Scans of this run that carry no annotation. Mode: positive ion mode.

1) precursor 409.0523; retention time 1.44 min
120.0807 Th, 6 | 136.0746 Th, 6 | 159.0312 Th, 7 | 165.0116 Th, 12 | 166.0849 Th, 5 | 172.0609 Th, 6 | 215.0076 Th, 35 | 217.0814 Th, 6 | 233.0184 Th, 100

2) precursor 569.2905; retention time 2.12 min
86.0965 Th, 12 | 164.1073 Th, 21 | 196.1336 Th, 19 | 245.1865 Th, 14 | 277.1930 Th, 14 | 323.1965 Th, 100 | 324.2025 Th, 21 | 353.2056 Th, 22 | 371.2132 Th, 12 | 389.2313 Th, 12

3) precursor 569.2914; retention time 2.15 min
164.1072 Th, 12 | 196.1322 Th, 25 | 230.1402 Th, 10 | 245.1840 Th, 16 | 323.1954 Th, 100 | 324.2010 Th, 16 | 353.2056 Th, 29 | 371.2180 Th, 19 | 372.2215 Th, 11 | 389.2260 Th, 9

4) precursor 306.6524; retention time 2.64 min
110.0711 Th, 3 | 183.0659 Th, 3 | 185.0830 Th, 5 | 186.0914 Th, 100 | 187.0642 Th, 3 | 198.0908 Th, 4 | 200.1072 Th, 73 | 201.1117 Th, 4 | 228.1016 Th, 9

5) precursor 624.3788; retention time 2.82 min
203.1032 Th, 4 | 300.1551 Th, 12 | 393.9719 Th, 2 | 397.2078 Th, 18 | 398.2107 Th, 3 | 475.9924 Th, 3 | 477.9899 Th, 5 | 540.0060 Th, 11 | 558.0179 Th, 3 | 622.0286 Th, 100

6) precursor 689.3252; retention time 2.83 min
126.0553 Th, 6 | 186.0763 Th, 4 | 217.0851 Th, 4 | 234.1234 Th, 12 | 262.1202 Th, 6 | 313.1511 Th, 4 | 331.1608 Th, 19 | 359.1697 Th, 12 | 428.2145 Th, 100 | 429.2173 Th, 15

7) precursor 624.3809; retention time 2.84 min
203.1025 Th, 4 | 300.1555 Th, 10 | 393.9704 Th, 3 | 397.2081 Th, 16 | 398.2104 Th, 3 | 455.9888 Th, 2 | 477.9907 Th, 5 | 540.0062 Th, 11 | 558.0179 Th, 4 | 622.0292 Th, 100

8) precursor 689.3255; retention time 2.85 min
195.1115 Th, 6 | 234.1230 Th, 12 | 300.1522 Th, 6 | 316.1554 Th, 6 | 331.1612 Th, 18 | 359.1727 Th, 10 | 387.1868 Th, 5 | 428.2147 Th, 100 | 429.2185 Th, 16 | 689.3259 Th, 5

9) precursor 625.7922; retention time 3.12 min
535.7601 Th, 59 | 536.2618 Th, 34 | 536.7640 Th, 12 | 592.3865 Th, 11 | 616.7878 Th, 100 | 617.2885 Th, 66 | 617.7899 Th, 26 | 622.0298 Th, 30 | 623.0314 Th, 60 | 624.0352 Th, 13

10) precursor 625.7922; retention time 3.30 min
535.7604 Th, 76 | 536.2631 Th, 37 | 536.7645 Th, 15 | 592.3826 Th, 11 | 616.7856 Th, 100 | 617.2880 Th, 77 | 617.7910 Th, 29 | 622.0281 Th, 34 | 623.0308 Th, 72 | 624.0350 Th, 17

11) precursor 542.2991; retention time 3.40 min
128.0701 Th, 9 | 145.0488 Th, 3 | 173.0950 Th, 3 | 201.0847 Th, 3 | 229.1557 Th, 17 | 230.1590 Th, 3 | 430.3341 Th, 9 | 535.7605 Th, 100 | 536.2620 Th, 47 | 536.7626 Th, 11

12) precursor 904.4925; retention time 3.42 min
886.4800 Th, 100 | 887.4839 Th, 48 | 888.4868 Th, 14 | 889.4884 Th, 4

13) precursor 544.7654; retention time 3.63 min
145.0501 Th, 8 | 161.1318 Th, 13 | 430.3286 Th, 11 | 457.2041 Th, 46 | 457.7068 Th, 23 | 458.2107 Th, 12 | 535.7608 Th, 100 | 536.2628 Th, 62 | 536.7648 Th, 23 | 537.2631 Th, 10

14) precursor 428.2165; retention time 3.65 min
86.0952 Th, 6 | 136.0749 Th, 6 | 180.0992 Th, 17 | 285.1248 Th, 14 | 303.1344 Th, 100 | 304.1377 Th, 22 | 305.1404 Th, 6 | 410.2979 Th, 6 | 414.3367 Th, 13 | 426.2146 Th, 6

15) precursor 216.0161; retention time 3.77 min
134.0487 Th, 2 | 137.0162 Th, 25 | 138.0225 Th, 4 | 165.0116 Th, 49 | 166.0194 Th, 100 | 167.0199 Th, 7 | 168.0155 Th, 5 | 216.0161 Th, 27

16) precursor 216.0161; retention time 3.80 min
133.0398 Th, 2 | 134.0478 Th, 4 | 137.0170 Th, 26 | 165.0110 Th, 49 | 166.0189 Th, 100 | 167.0212 Th, 8 | 168.0147 Th, 5 | 216.0147 Th, 21

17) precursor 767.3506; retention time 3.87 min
501.1891 Th, 5 | 519.1975 Th, 100 | 520.2004 Th, 28 | 521.2045 Th, 6 | 642.2649 Th, 9 | 643.2729 Th, 9 | 644.2795 Th, 4 | 645.2816 Th, 2 | 765.3346 Th, 10 | 767.3489 Th, 75

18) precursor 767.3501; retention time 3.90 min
501.1864 Th, 4 | 519.1981 Th, 100 | 520.2023 Th, 32 | 521.2063 Th, 7 | 642.2672 Th, 9 | 643.2711 Th, 8 | 644.2785 Th, 4 | 749.3402 Th, 2 | 765.3358 Th, 5 | 767.3506 Th, 67

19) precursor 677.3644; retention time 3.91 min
133.0871 Th, 5 | 303.1657 Th, 3 | 349.1818 Th, 4 | 430.1949 Th, 10 | 431.1970 Th, 4 | 437.2337 Th, 3 | 481.2662 Th, 3 | 674.3557 Th, 10 | 674.8545 Th, 5 | 677.3639 Th, 100

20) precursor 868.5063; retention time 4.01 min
868.5059 Th, 100

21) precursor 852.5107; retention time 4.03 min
852.5109 Th, 100

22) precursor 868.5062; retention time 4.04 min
180.0998 Th, 1 | 303.1694 Th, 1 | 440.1774 Th, 2 | 445.1743 Th, 3 | 446.1816 Th, 1 | 868.5054 Th, 100

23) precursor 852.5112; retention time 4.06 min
425.0775 Th, 1 | 852.5107 Th, 100

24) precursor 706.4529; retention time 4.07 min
180.1009 Th, 1 | 343.1644 Th, 1 | 591.3185 Th, 1 | 645.2337 Th, 1 | 704.4407 Th, 1 | 706.4523 Th, 100

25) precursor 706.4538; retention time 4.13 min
127.0380 Th, 1 | 167.0713 Th, 2 | 197.1273 Th, 1 | 277.1203 Th, 2 | 299.1400 Th, 1 | 303.1652 Th, 1 | 343.1658 Th, 3 | 591.3201 Th, 2 | 704.4438 Th, 2 | 706.4517 Th, 100

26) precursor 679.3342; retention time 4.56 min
192.1016 Th, 100 | 220.0962 Th, 12 | 264.0860 Th, 20 | 301.1553 Th, 18 | 317.1865 Th, 17 | 343.1659 Th, 21 | 389.1696 Th, 27 | 429.1632 Th, 17 | 492.2499 Th, 17 | 554.2485 Th, 15

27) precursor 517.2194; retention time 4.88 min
102.0679 Th, 4 | 142.9381 Th, 100 | 144.9373 Th, 4 | 395.2538 Th, 15 | 397.2667 Th, 4 | 419.2497 Th, 7 | 429.2543 Th, 5 | 437.2664 Th, 5 | 447.2998 Th, 4 | 517.2177 Th, 30

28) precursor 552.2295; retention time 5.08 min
357.2786 Th, 19 | 395.2246 Th, 82 | 396.2293 Th, 33 | 413.2367 Th, 71 | 414.2396 Th, 19 | 493.1922 Th, 100 | 494.1945 Th, 27 | 511.2033 Th, 89 | 512.2076 Th, 25 | 529.2136 Th, 43

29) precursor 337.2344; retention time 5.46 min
105.0686 Th, 5 | 199.1456 Th, 5 | 321.2553 Th, 11 | 335.2200 Th, 11 | 337.2346 Th, 100

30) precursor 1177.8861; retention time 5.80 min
339.2682 Th, 4 | 357.2789 Th, 100 | 358.2821 Th, 29 | 359.2850 Th, 4 | 375.2889 Th, 12 | 376.2926 Th, 3 | 785.5920 Th, 3

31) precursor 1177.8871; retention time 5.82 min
339.2679 Th, 3 | 357.2787 Th, 100 | 358.2820 Th, 25 | 359.2853 Th, 3 | 375.2890 Th, 12 | 376.2923 Th, 3 | 785.5908 Th, 3

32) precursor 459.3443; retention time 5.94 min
135.1165 Th, 4 | 357.2771 Th, 5 | 415.2814 Th, 100 | 416.2850 Th, 44 | 417.2867 Th, 9 | 431.2448 Th, 8 | 433.2927 Th, 7 | 457.2509 Th, 5 | 457.2906 Th, 46 | 459.3438 Th, 72

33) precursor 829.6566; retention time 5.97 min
355.2646 Th, 34 | 357.2784 Th, 79 | 358.2827 Th, 22 | 365.3191 Th, 24 | 373.2750 Th, 13 | 383.3296 Th, 98 | 384.3323 Th, 32 | 401.3414 Th, 100 | 402.3468 Th, 26 | 419.3524 Th, 11

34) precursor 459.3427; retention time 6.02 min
109.1025 Th, 6 | 121.0989 Th, 6 | 131.0871 Th, 4 | 133.0979 Th, 4 | 165.0901 Th, 8 | 201.1655 Th, 5 | 441.3312 Th, 4 | 457.2906 Th, 14 | 457.3274 Th, 37 | 459.3439 Th, 100

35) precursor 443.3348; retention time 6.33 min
67.0535 Th, 5 | 109.1009 Th, 15 | 123.1176 Th, 6 | 147.1173 Th, 9 | 161.1359 Th, 7 | 165.0919 Th, 15 | 173.1376 Th, 6 | 175.1502 Th, 10 | 428.1376 Th, 9 | 443.3351 Th, 100

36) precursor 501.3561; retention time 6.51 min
95.0830 Th, 3 | 195.0017 Th, 2 | 197.0813 Th, 4 | 415.3171 Th, 4 | 416.3270 Th, 3 | 469.3645 Th, 7 | 470.3654 Th, 5 | 498.3635 Th, 7 | 499.3742 Th, 77 | 501.3545 Th, 100

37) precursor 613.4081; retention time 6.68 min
202.0844 Th, 14 | 245.1517 Th, 8 | 313.1497 Th, 19 | 314.1620 Th, 4 | 325.1525 Th, 10 | 326.1544 Th, 4 | 355.2621 Th, 100 | 356.2664 Th, 17 | 357.2687 Th, 6 | 611.2862 Th, 5

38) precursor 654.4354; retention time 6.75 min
158.0805 Th, 11 | 175.1462 Th, 8 | 177.1247 Th, 11 | 201.1636 Th, 17 | 215.1812 Th, 8 | 321.2573 Th, 13 | 339.2685 Th, 20 | 340.2735 Th, 5 | 414.2993 Th, 100 | 415.3022 Th, 21

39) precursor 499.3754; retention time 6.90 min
124.0386 Th, 100 | 177.1258 Th, 6 | 357.2830 Th, 7 | 397.2390 Th, 8 | 413.2352 Th, 7 | 415.1854 Th, 5 | 433.2593 Th, 7 | 449.2666 Th, 7 | 497.3618 Th, 31 | 499.3806 Th, 65

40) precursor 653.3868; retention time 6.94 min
224.1696 Th, 2 | 650.4345 Th, 2 | 653.3868 Th, 100

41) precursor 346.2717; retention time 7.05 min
344.3331 Th, 5 | 346.2707 Th, 100

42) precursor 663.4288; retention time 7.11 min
128.9513 Th, 2 | 404.1806 Th, 2 | 440.2111 Th, 2 | 477.3926 Th, 2 | 605.4315 Th, 4 | 606.4263 Th, 2 | 663.4281 Th, 100

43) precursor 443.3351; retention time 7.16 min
81.0695 Th, 4 | 95.0866 Th, 6 | 107.0860 Th, 3 | 165.0917 Th, 42 | 166.0936 Th, 5 | 428.1393 Th, 4 | 443.3320 Th, 100

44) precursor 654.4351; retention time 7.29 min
158.0818 Th, 9 | 209.1330 Th, 14 | 225.1619 Th, 7 | 227.1429 Th, 10 | 319.2429 Th, 20 | 320.2454 Th, 9 | 337.2526 Th, 47 | 338.2552 Th, 10 | 412.2849 Th, 100 | 413.2875 Th, 17

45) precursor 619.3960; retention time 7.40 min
245.1139 Th, 100 | 246.1176 Th, 17 | 393.9712 Th, 11 | 415.9740 Th, 9 | 455.9846 Th, 10 | 475.9942 Th, 14 | 477.9879 Th, 27 | 540.0046 Th, 75 | 558.0150 Th, 22 | 619.3954 Th, 81

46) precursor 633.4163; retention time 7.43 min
261.0782 Th, 1 | 279.0902 Th, 2 | 395.2183 Th, 1 | 413.2376 Th, 2 | 575.4133 Th, 5 | 576.4205 Th, 1 | 593.3787 Th, 1 | 618.3516 Th, 1 | 631.4619 Th, 1 | 633.4196 Th, 100

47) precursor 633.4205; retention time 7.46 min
109.0992 Th, 2 | 575.4115 Th, 5 | 633.4186 Th, 100

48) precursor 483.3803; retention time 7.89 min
465.3705 Th, 3 | 481.3633 Th, 28 | 483.3806 Th, 100

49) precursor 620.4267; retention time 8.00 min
331.9517 Th, 10 | 393.9700 Th, 20 | 413.9781 Th, 14 | 415.9722 Th, 9 | 455.9883 Th, 20 | 475.9920 Th, 18 | 477.9895 Th, 39 | 540.0068 Th, 100 | 541.0129 Th, 13 | 558.0163 Th, 30

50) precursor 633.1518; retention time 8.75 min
301.0525 Th, 4 | 355.0717 Th, 3 | 357.0658 Th, 3 | 358.0648 Th, 4 | 633.1464 Th, 100

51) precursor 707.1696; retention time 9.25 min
184.8906 Th, 3 | 223.0684 Th, 3 | 243.8498 Th, 2 | 355.0676 Th, 3 | 356.0688 Th, 3 | 357.0667 Th, 4 | 373.1003 Th, 2 | 707.1677 Th, 100

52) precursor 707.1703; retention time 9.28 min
80.9490 Th, 3 | 184.8855 Th, 3 | 223.0665 Th, 4 | 284.8137 Th, 4 | 355.0724 Th, 3 | 357.0684 Th, 3 | 446.7104 Th, 3 | 707.1680 Th, 100

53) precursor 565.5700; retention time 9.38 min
281.2938 Th, 19 | 282.2786 Th, 100 | 283.2822 Th, 19 | 299.3046 Th, 20 | 300.3127 Th, 9 | 309.3296 Th, 20 | 310.3100 Th, 84 | 311.3128 Th, 15 | 327.3378 Th, 25 | 328.3408 Th, 9

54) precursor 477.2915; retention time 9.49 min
147.1186 Th, 9 | 184.8892 Th, 16 | 242.8439 Th, 10 | 251.0502 Th, 7 | 253.0439 Th, 100 | 254.0434 Th, 9 | 309.1042 Th, 78 | 310.1075 Th, 11 | 365.1648 Th, 36 | 366.1637 Th, 9

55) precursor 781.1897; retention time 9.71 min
223.0683 Th, 3 | 299.0669 Th, 3 | 342.0215 Th, 4 | 355.0670 Th, 8 | 356.0737 Th, 5 | 357.0694 Th, 7 | 358.0673 Th, 3 | 361.0266 Th, 3 | 371.1068 Th, 2 | 781.1872 Th, 100

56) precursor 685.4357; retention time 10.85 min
685.4363 Th, 100

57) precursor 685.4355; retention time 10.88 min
685.4356 Th, 100

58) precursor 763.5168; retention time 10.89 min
101.0704 Th, 100 | 102.0710 Th, 4 | 706.4894 Th, 4 | 707.1443 Th, 4

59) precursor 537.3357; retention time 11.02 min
256.2570 Th, 4 | 281.2888 Th, 5 | 282.2826 Th, 17 | 299.3039 Th, 7 | 318.7897 Th, 6 | 537.3397 Th, 100

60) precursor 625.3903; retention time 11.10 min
353.9554 Th, 3 | 415.9738 Th, 3 | 455.9871 Th, 3 | 475.9919 Th, 3 | 477.9910 Th, 4 | 540.0061 Th, 10 | 558.0180 Th, 4 | 622.0297 Th, 100 | 623.0328 Th, 24 | 625.3947 Th, 21

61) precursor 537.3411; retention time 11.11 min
256.2601 Th, 9 | 282.2799 Th, 32 | 283.2796 Th, 9 | 299.3060 Th, 6 | 318.7914 Th, 6 | 363.7914 Th, 7 | 453.7817 Th, 5 | 499.2799 Th, 10 | 537.3366 Th, 100

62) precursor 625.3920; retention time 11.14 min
393.9689 Th, 3 | 455.9844 Th, 3 | 475.9932 Th, 3 | 477.9879 Th, 3 | 540.0057 Th, 13 | 558.0142 Th, 3 | 621.9427 Th, 2 | 622.0280 Th, 100 | 623.0320 Th, 32 | 625.3923 Th, 23

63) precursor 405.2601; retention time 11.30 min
293.1269 Th, 5 | 405.2610 Th, 100

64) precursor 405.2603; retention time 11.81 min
142.0606 Th, 4 | 360.3278 Th, 4 | 405.2616 Th, 100

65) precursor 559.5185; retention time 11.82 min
90.9776 Th, 6 | 559.5167 Th, 100

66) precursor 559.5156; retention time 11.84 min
559.1279 Th, 10 | 559.3809 Th, 9 | 559.5165 Th, 100

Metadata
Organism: Homo sapiens
MS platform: maXis
Preparation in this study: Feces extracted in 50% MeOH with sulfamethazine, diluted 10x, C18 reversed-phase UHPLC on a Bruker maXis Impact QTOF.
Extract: 50% methanol
Clinical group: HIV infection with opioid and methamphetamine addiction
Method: C18 RP-UHPLC, Bruker maXis Impact
Treatment: with buffer
Material: feces
Study: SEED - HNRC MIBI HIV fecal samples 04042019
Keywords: CMI, SEED, HIV, fecal, Human
MassIVE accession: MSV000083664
